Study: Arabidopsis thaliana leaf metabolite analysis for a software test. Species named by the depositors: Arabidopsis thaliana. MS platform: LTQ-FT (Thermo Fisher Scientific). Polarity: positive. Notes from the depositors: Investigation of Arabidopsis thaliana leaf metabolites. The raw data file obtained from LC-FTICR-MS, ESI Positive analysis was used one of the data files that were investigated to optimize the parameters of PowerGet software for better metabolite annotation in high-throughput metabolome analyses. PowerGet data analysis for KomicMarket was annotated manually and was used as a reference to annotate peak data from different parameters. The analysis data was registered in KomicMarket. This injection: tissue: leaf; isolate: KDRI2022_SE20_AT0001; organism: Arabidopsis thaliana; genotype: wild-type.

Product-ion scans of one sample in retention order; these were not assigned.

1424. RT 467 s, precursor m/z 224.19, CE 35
Abundant [above 50% of base peak] | 207.09
Low abundance [below 15%] | 178.05

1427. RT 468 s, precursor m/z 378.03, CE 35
Abundant [above 50% of base peak] | 309.89

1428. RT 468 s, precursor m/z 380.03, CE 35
Abundant [above 50% of base peak] | 311.97
Less abundant [15-50%] | 311.16
Low abundance [below 15%] | 309.97

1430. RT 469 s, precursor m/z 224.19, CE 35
Abundant [above 50% of base peak] | 207.13
Low abundance [below 15%] | 183.09

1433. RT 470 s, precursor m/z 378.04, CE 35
Abundant [above 50% of base peak] | 309.89

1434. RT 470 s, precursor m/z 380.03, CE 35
Abundant [above 50% of base peak] | 311.89

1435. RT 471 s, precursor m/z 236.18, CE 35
Abundant [above 50% of base peak] | 86.29
Less abundant [15-50%] | 87.30

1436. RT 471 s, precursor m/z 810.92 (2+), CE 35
Abundant [above 50% of base peak] | 736.56
Less abundant [15-50%] | 1164.49 680.45 679.77
Low abundance [below 15%] | 1221.51 1165.49 1065.45 793.36 788.42 787.80 737.49 723.05 722.30 665.99

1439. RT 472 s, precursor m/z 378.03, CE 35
Abundant [above 50% of base peak] | 309.88

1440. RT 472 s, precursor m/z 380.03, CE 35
Abundant [above 50% of base peak] | 311.87

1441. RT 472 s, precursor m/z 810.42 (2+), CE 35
Abundant [above 50% of base peak] | 736.51
Less abundant [15-50%] | 1164.48 787.97 722.50 680.41 679.71
Low abundance [below 15%] | 1222.65 1221.50 1165.52 1065.43 737.45 727.68 666.40 665.73

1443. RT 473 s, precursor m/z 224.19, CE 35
Abundant [above 50% of base peak] | 207.05
Low abundance [below 15%] | 182.76 178.01

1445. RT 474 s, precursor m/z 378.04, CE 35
Abundant [above 50% of base peak] | 309.91

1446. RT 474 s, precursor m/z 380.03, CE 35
Abundant [above 50% of base peak] | 311.87

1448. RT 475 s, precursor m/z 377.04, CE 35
Abundant [above 50% of base peak] | 308.96
Less abundant [15-50%] | 308.05

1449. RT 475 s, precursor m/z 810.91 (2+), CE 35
Abundant [above 50% of base peak] | 736.49
Less abundant [15-50%] | 1164.56 722.53 680.40 679.73
Low abundance [below 15%] | 1221.46 1165.54 1065.38 793.27 788.47 787.81 737.33 727.64 665.81

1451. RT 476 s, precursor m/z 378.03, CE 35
Abundant [above 50% of base peak] | 309.87

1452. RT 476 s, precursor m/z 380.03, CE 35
Abundant [above 50% of base peak] | 311.87

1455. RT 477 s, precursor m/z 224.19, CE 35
Abundant [above 50% of base peak] | 207.27
Less abundant [15-50%] | 206.61
Low abundance [below 15%] | 183.12 178.16

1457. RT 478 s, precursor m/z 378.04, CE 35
Abundant [above 50% of base peak] | 309.91

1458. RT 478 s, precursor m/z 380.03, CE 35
Abundant [above 50% of base peak] | 312.00
Less abundant [15-50%] | 311.28
Low abundance [below 15%] | 310.16

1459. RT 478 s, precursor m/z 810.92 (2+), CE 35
Abundant [above 50% of base peak] | 736.59 680.03
Less abundant [15-50%] | 1164.56 788.03 666.06
Low abundance [below 15%] | 1222.64 1221.56 1165.59 1065.47 994.36 793.62 727.69 722.56

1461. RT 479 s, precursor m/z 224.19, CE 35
Abundant [above 50% of base peak] | 207.17
Less abundant [15-50%] | 206.54
Low abundance [below 15%] | 183.12 178.29

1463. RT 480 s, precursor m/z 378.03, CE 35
Abundant [above 50% of base peak] | 309.90

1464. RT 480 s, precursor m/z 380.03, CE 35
Abundant [above 50% of base peak] | 311.96
Low abundance [below 15%] | 311.21

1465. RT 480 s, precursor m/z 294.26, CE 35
Abundant [above 50% of base peak] | 248.98

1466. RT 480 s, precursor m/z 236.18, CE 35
Abundant [above 50% of base peak] | 87.30 86.30

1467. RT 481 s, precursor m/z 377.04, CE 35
Abundant [above 50% of base peak] | 308.97
Less abundant [15-50%] | 308.00

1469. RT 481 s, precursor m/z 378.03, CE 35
Abundant [above 50% of base peak] | 309.94

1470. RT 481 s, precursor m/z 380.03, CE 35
Abundant [above 50% of base peak] | 312.00
Low abundance [below 15%] | 311.17

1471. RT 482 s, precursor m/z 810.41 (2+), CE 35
Abundant [above 50% of base peak] | 736.55 680.01
Less abundant [15-50%] | 1164.49 788.08 666.14
Low abundance [below 15%] | 1221.54 1165.55 1065.37 793.11 737.40 727.70 722.95 722.25 680.88

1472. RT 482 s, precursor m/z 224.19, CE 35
Abundant [above 50% of base peak] | 207.07

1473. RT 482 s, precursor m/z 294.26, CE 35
Abundant [above 50% of base peak] | 249.04

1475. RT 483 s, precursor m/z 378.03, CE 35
Abundant [above 50% of base peak] | 310.05
Low abundance [below 15%] | 309.39

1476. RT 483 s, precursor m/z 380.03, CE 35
Abundant [above 50% of base peak] | 311.97
Less abundant [15-50%] | 311.17
Low abundance [below 15%] | 310.20

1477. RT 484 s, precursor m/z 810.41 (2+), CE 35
Abundant [above 50% of base peak] | 736.59 680.02
Less abundant [15-50%] | 1164.47 788.04 665.96
Low abundance [below 15%] | 1222.54 1221.55 1165.47 1065.44 994.41 793.22 727.48 722.57

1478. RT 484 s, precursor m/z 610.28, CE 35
Abundant [above 50% of base peak] | 448.13 397.17
Less abundant [15-50%] | 577.14 449.18 398.17
Low abundance [below 15%] | 578.17 436.06 368.17 366.26 365.17 236.27 195.13

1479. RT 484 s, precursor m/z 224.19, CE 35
Abundant [above 50% of base peak] | 207.11
Low abundance [below 15%] | 206.42 178.12

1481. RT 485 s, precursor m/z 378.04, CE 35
Abundant [above 50% of base peak] | 309.89

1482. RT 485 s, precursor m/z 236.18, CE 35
Abundant [above 50% of base peak] | 86.32
Less abundant [15-50%] | 87.32

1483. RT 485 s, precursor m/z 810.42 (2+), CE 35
Abundant [above 50% of base peak] | 736.53
Less abundant [15-50%] | 788.06 722.61 680.42 679.79 666.00
Low abundance [below 15%] | 1222.58 1221.57 1165.57 1164.49 1065.43 793.08 737.48 727.67

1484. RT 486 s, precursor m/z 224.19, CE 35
Abundant [above 50% of base peak] | 207.03

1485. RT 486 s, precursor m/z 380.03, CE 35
Abundant [above 50% of base peak] | 311.88

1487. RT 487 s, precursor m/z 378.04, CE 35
Abundant [above 50% of base peak] | 309.94

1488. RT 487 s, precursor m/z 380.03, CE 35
Abundant [above 50% of base peak] | 311.88

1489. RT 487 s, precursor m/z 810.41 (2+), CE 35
Abundant [above 50% of base peak] | 737.00 736.28 680.03
Less abundant [15-50%] | 1165.54 1164.49 788.02 722.56 666.05
Low abundance [below 15%] | 1222.50 1221.52 1065.44 793.23 727.62 680.90

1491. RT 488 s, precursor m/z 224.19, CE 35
Abundant [above 50% of base peak] | 207.09

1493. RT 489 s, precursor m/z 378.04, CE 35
Abundant [above 50% of base peak] | 309.92

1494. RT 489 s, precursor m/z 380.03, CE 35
Abundant [above 50% of base peak] | 311.90

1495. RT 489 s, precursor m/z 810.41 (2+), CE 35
Abundant [above 50% of base peak] | 736.55 679.96
Less abundant [15-50%] | 1164.44 787.98
Low abundance [below 15%] | 1222.51 1221.44 1165.51 1065.44 793.57 737.46 722.54 680.88 666.37 665.75

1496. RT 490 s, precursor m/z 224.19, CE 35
Abundant [above 50% of base peak] | 207.14
Low abundance [below 15%] | 206.26 183.08

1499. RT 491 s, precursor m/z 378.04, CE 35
Abundant [above 50% of base peak] | 309.92

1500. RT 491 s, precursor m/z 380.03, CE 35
Abundant [above 50% of base peak] | 311.98
Less abundant [15-50%] | 311.22
Low abundance [below 15%] | 310.00

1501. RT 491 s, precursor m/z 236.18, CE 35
Abundant [above 50% of base peak] | 86.32
Less abundant [15-50%] | 87.30

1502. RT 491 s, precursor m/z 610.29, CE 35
Abundant [above 50% of base peak] | 448.21 397.22
Less abundant [15-50%] | 577.19 449.18 398.23
Low abundance [below 15%] | 578.25 436.16 368.09 366.24 365.12 236.11 195.13

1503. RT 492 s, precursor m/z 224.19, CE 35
Abundant [above 50% of base peak] | 207.07

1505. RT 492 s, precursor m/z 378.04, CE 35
Abundant [above 50% of base peak] | 309.89

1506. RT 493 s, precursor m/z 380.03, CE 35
Abundant [above 50% of base peak] | 311.96
Less abundant [15-50%] | 311.23

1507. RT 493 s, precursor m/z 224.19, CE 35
Abundant [above 50% of base peak] | 207.11

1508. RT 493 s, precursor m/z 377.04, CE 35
Abundant [above 50% of base peak] | 308.97
Less abundant [15-50%] | 308.04
